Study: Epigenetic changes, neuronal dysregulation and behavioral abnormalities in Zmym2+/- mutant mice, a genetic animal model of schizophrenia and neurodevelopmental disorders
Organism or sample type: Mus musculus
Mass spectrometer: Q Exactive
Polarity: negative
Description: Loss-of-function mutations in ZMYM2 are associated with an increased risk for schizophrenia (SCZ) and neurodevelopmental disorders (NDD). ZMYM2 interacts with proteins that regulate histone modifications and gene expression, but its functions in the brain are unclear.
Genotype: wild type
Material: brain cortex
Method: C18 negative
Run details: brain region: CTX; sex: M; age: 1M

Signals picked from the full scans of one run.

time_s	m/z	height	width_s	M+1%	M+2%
679	612.260	4.0e5	3	34	10
679	625.307	3.5e5	4	23	-
681	271.227	1.2e6	5	16	-
681	117.929	9.0e5	2	-	-
681	524.298	4.1e5	90	-	-
681	140.986	3.3e5	5	-	-
682	122.976	8.9e5	1	-	-
682	122.976	8.1e5	3	-	-
682	313.181	8.0e5	3	19	-
684	271.992	1.8e6	4	10	100
685	526.293	8.9e5	3	30	-
686	227.007	8.2e5	3	11	100
687	117.929	8.2e5	2	-	-
687	129.976	6.0e5	24	-	-
687	122.976	8.5e5	1	-	-
688	140.986	3.1e5	3	-	-
688	117.929	8.2e5	1	-	-
690	112.986	1.1e6	11	4	-
690	122.976	8.6e5	3	4	-
690	140.986	3.4e5	3	-	-
690	117.929	8.3e5	2	-	-
691	122.976	8.8e5	1	-	-
692	299.222	4.9e5	3	-	-
692	520.264	1.7e6	3	27	4
692	118.918	1.4e6	12	-	-
692	537.255	7.3e5	3	24	6
692	550.244	4.5e5	3	28	-
692	588.251	3.4e5	3	19	-
692	552.202	3.3e5	3	36	16
692	112.985	1.0e6	2	-	-
693	118.918	1.2e6	2	-	-
693	122.976	9.2e5	2	-	-
693	117.929	8.6e5	6	-	-
694	112.985	7.3e5	3	-	-
694	625.307	9.1e5	5	22	-
694	502.292	6.3e5	4	26	7
695	612.259	1.4e6	4	40	9
695	584.319	1.3e6	4	32	-
695	676.304	7.5e5	5	29	-
695	622.332	6.4e5	4	29	-
695	586.335	6.0e5	4	-	-
695	140.986	3.7e5	3	-	-
695	570.339	3.6e5	4	29	-
695	598.287	3.7e5	4	-	-
695	584.355	3.7e5	4	44	-
695	386.112	3.4e5	4	38	-
696	239.067	1.8e6	4	-	-
696	122.976	1.0e6	3	3	-
697	269.212	8.3e5	4	16	-
697	117.928	7.6e5	1	-	-
697	112.985	7.1e5	2	-	-
697	140.986	3.4e5	5	-	-
697	118.918	9.6e5	2	-	-
698	590.345	6.2e5	3	32	6
699	117.929	8.0e5	3	-	-
699	271.227	3.7e5	4	22	-
699	112.985	9.0e5	3	-	-
699	118.918	1.3e6	2	-	-
702	112.985	1.1e6	9	2	-
702	117.929	8.5e5	3	-	-
702	140.986	3.6e5	2	-	-
703	295.227	9.4e5	3	19	-
703	122.976	8.7e5	3	-	-
704	583.335	9.6e5	4	27	6
704	634.332	5.0e5	4	33	7
704	580.360	3.5e5	4	32	-
704	556.316	3.4e5	4	-	-
705	122.976	8.8e5	4	-	-
706	526.292	1.8e6	3	30	5
706	221.154	9.0e5	3	14	-
706	117.929	8.5e5	2	-	-
706	271.227	3.8e5	4	16	-
707	106.005	3.9e5	121	-	-
707	343.227	7.3e5	3	26	-
709	269.212	9.6e5	9	16	-
710	106.041	6.2e5	1	-	-
710	114.934	4.0e5	36	-	-
711	118.918	1.4e6	12	-	-
711	112.985	1.0e6	4	-	-
711	122.976	8.0e5	2	-	-
711	129.976	5.3e5	17	-	-
711	241.180	3.7e5	4	18	-
712	117.929	9.4e5	4	-	-
712	233.154	2.6e6	4	15	-
712	118.918	1.5e6	2	-	-
712	243.196	6.1e5	3	13	-
713	112.985	9.9e5	7	2	-
713	438.298	6.7e5	3	-	-
714	271.227	4.8e5	3	19	-
715	502.293	3.3e5	3	34	-
715	319.227	2.2e6	3	21	2
715	528.308	1.9e6	3	30	5
715	546.280	1.1e6	4	25	6
715	563.270	4.4e5	4	21	6
716	117.929	8.8e5	7	-	-
716	504.270	6.5e5	3	-	-
717	118.918	1.2e6	4	-	-
717	122.976	8.8e5	5	-	-
718	122.976	1.0e6	2	-	-
718	634.332	1.6e6	4	30	-
718	610.334	4.0e5	4	31	-
718	106.004	4.0e5	12	-	-
719	580.360	1.4e6	4	31	7
719	556.316	1.2e6	4	30	32
719	506.323	1.2e6	4	28	5
719	618.306	1.0e6	4	32	6
719	638.275	4.4e5	4	45	14
719	651.323	4.2e5	3	28	9
719	140.986	3.3e5	6	-	-
720	122.976	9.9e5	3	3	-
720	343.227	3.8e5	5	29	-
720	140.986	3.2e5	3	-	-
722	112.985	1.1e6	4	-	-
723	117.929	8.0e5	3	-	-
723	106.041	3.9e5	1	-	-
723	319.227	1.7e6	3	22	3
723	269.212	5.8e5	4	20	-
724	89.024	9.5e5	9	-	-
725	112.985	1.1e6	4	-	-
725	122.976	9.0e5	6	-	-
725	343.227	3.9e5	3	26	-
726	297.243	3.8e5	14	20	-
726	117.929	9.0e5	6	-	-
726	271.227	4.8e5	3	15	-
727	596.295	3.8e5	3	30	6
729	112.985	8.9e5	2	-	-
729	106.041	5.1e5	1	-	-
730	112.986	1.0e6	1	3	-
730	616.360	4.8e5	3	36	7
730	118.918	1.3e6	37	-	-
730	89.024	9.1e5	6	-	-
730	122.976	8.2e5	6	-	-
730	106.005	4.6e5	11	-	-
731	269.212	6.7e5	4	19	-
731	112.986	9.0e5	2	3	-
732	319.227	1.5e6	3	21	2
732	112.986	9.5e5	2	-	-
732	106.005	3.9e5	4	-	-
733	106.041	7.0e5	1	-	-
734	466.293	7.3e5	4	25	4
735	122.976	7.3e5	2	-	-
736	106.041	3.7e5	2	-	-
737	554.345	1.0e6	4	27	5
738	106.005	4.2e5	3	-	-
738	277.144	7.1e5	3	17	-
738	112.986	9.7e5	7	-	-
738	89.024	9.5e5	21	-	-
738	117.929	9.1e5	2	-	-
739	122.976	8.7e5	5	-	-
741	269.212	7.4e5	5	16	-
741	592.360	4.9e5	4	34	-
741	319.227	9.1e5	3	21	-
741	271.227	4.8e5	4	18	-
743	112.985	1.1e6	4	-	-
743	106.005	4.3e5	3	-	-
743	114.934	4.3e5	25	-	-
744	106.041	8.5e5	2	-	-
744	106.005	4.3e5	2	-	-
745	297.243	4.7e5	6	23	-
747	112.985	9.6e5	3	-	-
749	447.133	3.8e5	10	-	-
749	112.985	1.0e6	3	-	-
749	122.976	8.7e5	5	3	-
750	106.005	4.1e5	2	-	-
752	343.227	4.0e5	3	22	-
752	114.934	4.4e5	16	-	-
752	122.976	8.5e5	1	-	-
752	112.985	1.0e6	4	-	-
752	117.929	9.8e5	15	-	-
752	106.041	8.7e5	1	6	-
754	199.170	1.1e6	3	11	-
754	106.004	4.9e5	3	-	-
755	112.985	9.4e5	2	-	-
755	269.212	8.0e5	4	19	-
756	106.005	4.4e5	2	-	-
757	118.918	1.1e6	6	-	-
757	112.986	1.0e6	5	-	-
757	89.024	8.6e5	5	-	-
759	106.005	4.3e5	3	-	-
759	205.159	3.6e5	3	15	-
759	117.929	9.4e5	2	-	-
759	122.976	8.4e5	9	-	-
760	548.296	3.6e5	4	31	-
760	165.040	5.6e5	3	-	-
761	89.024	8.8e5	3	-	-
761	106.005	5.1e5	3	4	-
761	117.929	9.3e5	2	-	-
762	106.041	1.0e6	1	4	-
763	117.929	9.5e5	2	-	-
763	585.351	4.2e5	4	34	8
764	106.005	4.6e5	2	-	-
764	117.929	9.7e5	2	-	-
765	112.985	1.1e6	1	-	-
765	89.024	8.5e5	9	-	-
765	106.041	8.1e5	1	-	-
765	106.005	4.9e5	3	-	-
768	112.986	9.9e5	5	-	-
768	114.934	4.4e5	6	-	-
769	106.005	4.6e5	4	-	-
771	112.986	1.0e6	1	-	-
772	299.259	2.5e6	4	17	2
772	112.986	1.1e6	3	-	-
773	117.929	1.1e6	3	-	-
773	106.041	8.8e5	1	-	-
773	114.934	4.6e5	6	-	-
773	118.918	9.3e5	2	-	-
774	117.929	9.9e5	2	-	-
774	89.024	8.4e5	3	-	-
774	269.212	6.8e5	4	16	-
775	112.985	1.0e6	1	-	-
775	118.918	8.4e5	4	-	-
775	548.295	2.0e6	4	28	6
775	565.286	8.3e5	4	27	6
775	580.233	5.4e5	4	38	14
776	578.275	4.5e5	3	-	-
776	616.283	3.5e5	4	-	-
776	122.976	8.3e5	2	-	-
776	89.024	9.1e5	2	-	-
777	122.976	1.0e6	4	-	-
777	106.005	5.2e5	5	-	-
779	106.041	1.5e6	2	5	-
779	89.024	9.3e5	2	-	-
779	112.985	9.2e5	4	-	-
779	121.999	9.2e5	103	-	-
780	585.350	2.6e6	4	29	7
780	582.376	1.5e6	4	30	6
780	636.348	1.3e6	4	27	6
780	508.339	9.7e5	4	27	7
780	558.332	9.2e5	4	32	33
780	620.322	6.2e5	4	30	7
780	653.338	3.4e5	4	25	7
780	640.291	4.5e5	4	-	-
780	117.929	9.5e5	6	-	-
781	122.976	8.4e5	5	-	-
782	89.024	9.1e5	5	-	-
782	106.005	5.5e5	3	-	-
782	249.185	5.0e5	3	17	-
784	112.985	1.1e6	7	-	-
784	121.999	9.5e5	7	-	-
784	106.041	9.2e5	2	-	-
784	117.929	1.1e6	3	-	-
784	114.934	5.0e5	15	-	-
785	122.976	7.7e5	1	-	-
786	122.976	8.4e5	2	-	-
787	89.024	8.6e5	5	-	-
788	299.201	1.2e6	3	21	2
788	118.918	7.5e5	7	-	-
789	112.986	1.1e6	2	-	-
789	122.976	9.0e5	4	-	-
789	106.005	5.5e5	3	-	-
789	117.929	1.1e6	5	-	-
791	249.149	5.0e5	3	15	-
791	112.986	1.0e6	1	-	-
791	297.243	6.7e5	9	17	-
792	89.024	8.3e5	3	-	-
793	112.986	1.1e6	7	-	-
793	506.324	4.0e5	4	25	-
794	117.929	1.2e6	7	-	-
794	122.976	9.7e5	8	-	-
794	118.918	6.6e5	3	-	-
794	89.024	8.8e5	3	-	-
794	106.005	5.8e5	5	-	-
795	594.376	5.8e5	4	-	-
796	89.024	8.2e5	2	-	-
797	106.041	2.4e6	1	5	-
797	112.986	1.2e6	4	-	-
797	83.025	4.8e5	1	-	-
798	469.210	6.0e5	8	-	-
798	89.024	8.4e5	2	-	-
798	133.999	3.2e5	33	-	-
799	145.050	4.1e5	4	-	-
800	269.212	7.7e5	3	17	-
801	151.014	1.2e6	117	-	-
801	112.986	1.2e6	3	-	-
802	106.041	1.6e6	1	6	-
802	112.985	1.1e6	1	-	-
802	106.005	6.1e5	7	-	-
802	118.918	5.1e5	1	-	-
803	112.985	1.2e6	8	-	-
804	118.918	5.8e5	11	-	-
805	271.227	8.1e5	3	13	-
806	106.041	1.7e6	1	-	-
807	803.563	1.7e6	151	27	-
807	762.507	6.3e5	125	50	-
807	297.243	5.5e5	3	20	-
807	151.014	1.3e6	8	-	-
808	106.041	3.0e6	2	5	-
808	83.025	5.4e5	1	-	-
809	122.976	1.0e6	2	-	-
809	106.005	6.8e5	4	-	-
809	89.024	8.8e5	11	-	-
813	112.986	1.2e6	5	-	-
814	106.041	1.9e6	1	5	-
815	112.985	1.3e6	1	-	-
815	127.001	3.8e5	2	-	-
815	129.976	5.7e5	140	-	-
818	112.985	1.2e6	1	-	-
818	127.001	3.9e5	5	-	-
819	106.041	2.8e6	1	4	-
819	83.025	4.9e5	2	-	-
819	112.986	1.3e6	2	-	-
821	112.986	1.3e6	1	-	-
821	117.929	1.2e6	23	-	-
821	122.976	1.0e6	5	-	-
821	377.272	3.3e5	121	-	-
822	127.001	4.3e5	6	-	-
822	529.279	1.8e6	3	31	7
823	89.024	9.4e5	12	-	-
825	112.985	1.3e6	2	-	-
825	106.005	7.8e5	7	-	-
825	325.217	6.6e5	3	20	-
826	133.999	3.5e5	23	-	-
827	106.041	2.0e6	1	-	-
828	106.005	7.3e5	2	-	-
828	112.986	1.3e6	4	-	-
829	122.976	1.1e6	3	-	-
829	89.024	8.9e5	11	-	-
829	369.158	7.3e5	9	-	-
831	106.041	2.8e6	1	5	-
831	112.986	1.3e6	1	-	-
832	112.986	1.3e6	4	-	-
832	122.976	1.1e6	2	-	-
833	251.201	3.5e5	3	19	-
834	127.001	4.4e5	5	-	-
834	112.986	1.2e6	2	-	-
834	106.041	2.7e6	4	-	-
834	455.249	2.4e6	8	26	6
834	409.244	8.5e5	8	23	-
834	472.239	5.3e5	8	27	8
835	277.217	9.3e5	3	19	2
838	127.001	4.5e5	2	-	-
838	187.097	3.5e5	4	13	-
840	112.985	1.3e6	7	-	-
840	83.025	6.6e5	1	-	-
840	107.036	4.9e5	1	-	-
841	96.960	2.7e6	5	-	-
841	271.227	6.2e5	4	20	-
842	277.217	1.9e6	3	20	1
842	127.001	5.1e5	9	-	-
843	112.986	1.3e6	4	3	-
844	96.960	2.8e6	3	-	-
844	106.041	2.0e6	1	-	-
844	295.188	4.8e5	4	15	-
844	121.999	1.8e6	56	-	-
844	826.559	1.7e6	65	50	-
844	150.997	1.4e6	65	-	-
845	106.005	1.0e6	17	-	-
846	89.024	9.1e5	4	-	-
846	146.011	3.6e5	56	-	-
846	112.985	1.2e6	3	-	-
846	106.041	2.2e6	2	-	-
847	83.025	7.7e5	2	-	-
847	107.036	4.8e5	1	-	-
848	146.966	2.7e6	4	-	-
848	96.960	2.4e6	4	-	-
848	127.001	4.6e5	3	4	-
848	223.028	3.2e5	2	-	-
849	107.036	4.1e5	1	-	-
850	171.102	7.0e5	4	10	-
850	127.001	4.6e5	2	-	-
851	112.985	1.2e6	2	-	-
852	96.960	2.3e6	8	-	-
852	83.025	5.5e5	1	-	-
853	83.025	6.0e5	2	-	-
853	146.011	3.9e5	5	-	-
854	146.966	2.6e6	3	-	-
854	127.001	4.9e5	5	-	-
855	117.929	1.4e6	34	-	-
855	112.985	1.2e6	9	-	-
855	107.036	7.8e5	2	-	-
856	150.991	3.2e5	9	-	-
856	83.025	1.3e6	3	3	-
856	106.005	1.2e6	3	-	-
856	145.052	5.9e5	2	8	-
856	131.036	5.2e5	1	7	-
856	130.041	4.8e5	3	6	8
856	109.040	4.8e5	4	-	-
856	90.009	3.6e5	1	-	-
856	92.025	3.3e5	2	-	-
856	89.024	8.9e5	8	-	-
858	122.976	1.5e6	26	-	-
858	107.036	5.4e5	2	-	-
859	131.036	3.1e5	1	-	-
859	134.894	1.1e6	2	-	-
859	117.928	1.4e6	2	-	-
859	412.210	2.9e6	3	23	3
859	96.960	1.7e6	3	-	-
859	150.997	1.7e6	8	2	-
859	134.894	1.6e6	3	-	-
859	363.209	7.9e5	3	26	33
859	427.157	6.2e5	2	36	-
859	409.235	5.0e5	4	28	-
859	136.891	4.4e5	3	-	-
859	81.809	4.0e5	3	-	-
860	283.242	1.5e6	3	24	-
860	677.453	1.5e6	2	43	12
860	385.191	4.2e5	3	26	33
860	131.036	3.9e5	1	-	-
860	130.041	3.8e5	1	-	-
861	121.999	2.3e6	13	-	-
